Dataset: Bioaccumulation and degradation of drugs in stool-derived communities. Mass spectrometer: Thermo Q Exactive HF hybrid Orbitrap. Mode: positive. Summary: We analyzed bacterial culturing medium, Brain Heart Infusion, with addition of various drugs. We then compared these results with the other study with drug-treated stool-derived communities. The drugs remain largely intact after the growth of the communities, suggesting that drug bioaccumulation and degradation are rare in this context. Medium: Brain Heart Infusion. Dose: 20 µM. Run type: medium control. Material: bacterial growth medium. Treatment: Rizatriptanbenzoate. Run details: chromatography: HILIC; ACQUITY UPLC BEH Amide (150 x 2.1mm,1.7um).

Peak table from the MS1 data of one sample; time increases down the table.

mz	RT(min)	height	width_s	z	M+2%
337.2236	1.94	3.8e5	4	-	-
239.1502	1.94	3.8e5	3	-	-
265.1182	1.94	3.7e5	6	-	-
91.0547	1.94	3.7e5	5	-	-
358.1976	1.94	3.6e5	10	-	-
206.1027	1.94	3.5e5	6	-	-
554.2135	1.94	3.3e5	3	-	-
203.1028	1.94	2.7e6	5	1	-
303.1705	1.94	2.3e6	6	1	-
544.2406	1.94	2.1e6	3	1	-
256.1558	1.94	2.1e6	3	1	-
221.1034	1.94	1.3e6	3	-	-
295.1290	1.94	9.4e5	3	1	-
604.3347	1.94	8.3e5	3	1	-
114.0552	1.94	7.2e5	5	-	-
115.0869	1.94	6.9e5	4	-	-
187.1229	1.94	6.6e5	3	-	-
141.0660	1.94	5.1e5	5	-	-
216.1232	1.94	4.9e5	3	-	-
443.3233	1.94	4.3e5	5	-	-
339.1666	1.94	4.0e5	5	-	-
259.1444	1.94	4.0e5	4	-	-
374.1828	1.94	3.9e5	2	-	-
228.1345	1.94	3.8e5	4	-	-
431.2137	1.94	3.7e5	2	-	-
338.1824	1.94	3.5e5	2	-	-
125.0711	1.95	4.1e6	5	1	-
262.0976	1.95	1.6e6	2	1	-
392.2547	1.95	1.2e6	3	1	-
223.1443	1.95	8.2e5	3	-	-
60.0580	1.95	6.9e5	8	-	-
641.3293	1.95	4.6e5	4	1	-
586.3599	1.95	3.3e5	2	-	-
60.0643	1.96	2.0e6	9	-	-
242.1863	1.96	1.2e6	3	-	-
475.2929	1.96	1.2e6	4	1	-
151.0867	1.96	9.1e5	3	-	-
230.1864	1.96	5.6e5	3	-	-
193.0973	1.96	4.8e5	4	-	-
574.2866	1.96	4.8e5	3	-	-
342.1811	1.96	4.0e5	7	-	-
330.1813	1.96	3.8e5	3	-	-
150.0663	1.96	3.6e5	3	-	-
416.0541	1.96	3.6e5	2	-	-
572.3660	1.96	3.6e5	3	-	-
428.2505	1.96	3.4e5	3	-	-
172.1081	1.96	2.2e6	2	-	-
268.1559	1.96	2.2e6	2	1	-
239.1755	1.96	2.1e6	2	1	-
300.1821	1.96	2.1e6	2	1	-
175.0867	1.96	1.9e6	2	-	-
283.1290	1.96	8.2e5	3	-	-
318.2178	1.96	7.7e5	2	-	-
248.1395	1.96	6.8e5	5	-	-
184.0969	1.96	6.8e5	2	-	-
259.1038	1.96	6.6e5	2	-	-
160.1334	1.96	5.6e5	6	-	-
512.2871	1.96	5.4e5	7	-	-
245.1286	1.96	5.4e5	7	-	-
156.0809	1.96	4.9e5	2	-	-
257.1499	1.96	4.6e5	4	-	-
218.0926	1.96	4.3e5	5	-	-
248.1606	1.96	4.2e5	4	-	-
225.0847	1.96	3.7e5	4	-	-
434.2767	1.96	3.6e5	2	-	-
402.3079	1.97	2.1e6	3	1	-
211.1191	1.97	1.4e6	3	-	-
313.1548	1.97	1.3e6	4	1	-
215.0486	1.97	1.0e6	5	-	-
117.1025	1.97	8.1e5	3	-	-
84.0561	1.97	6.9e5	2	-	-
177.1387	1.97	6.5e5	3	-	-
280.9957	1.97	4.7e5	5	-	-
390.1761	1.97	4.4e5	4	-	-
208.1559	1.97	4.1e5	2	-	-
109.0764	1.98	1.5e6	3	-	-
298.1148	1.98	1.1e6	3	-	-
221.0922	1.98	8.6e5	5	-	-
246.1336	1.98	5.1e5	5	-	-
553.3786	1.98	3.6e5	7	-	-
169.0973	1.98	3.7e6	3	1	-
200.0919	1.98	2.4e6	3	1	-
138.1027	1.98	9.4e5	3	-	-
147.0554	1.98	8.7e5	3	-	-
554.3302	1.98	8.4e5	5	1	-
213.1599	1.98	4.9e5	6	-	-
366.2368	1.98	3.9e5	3	-	-
231.1453	1.98	3.4e5	2	-	-
212.0742	1.98	3.3e5	8	-	-
285.1347	1.99	4.6e6	2	1	-
594.3978	1.99	1.6e6	2	1	-
299.1966	1.99	1.5e6	3	1	-
303.1341	1.99	1.2e6	2	-	-
473.3449	1.99	8.9e5	2	-	-
746.4200	2.00	4.7e6	2	1	11
252.1475	2.00	3.2e6	2	-	-
62.7869	2.00	3.1e6	2	-	-
131.0948	2.00	3.1e6	2	-	-
264.1708	2.00	3.0e6	3	1	-
62.7879	2.00	2.3e6	2	-	-
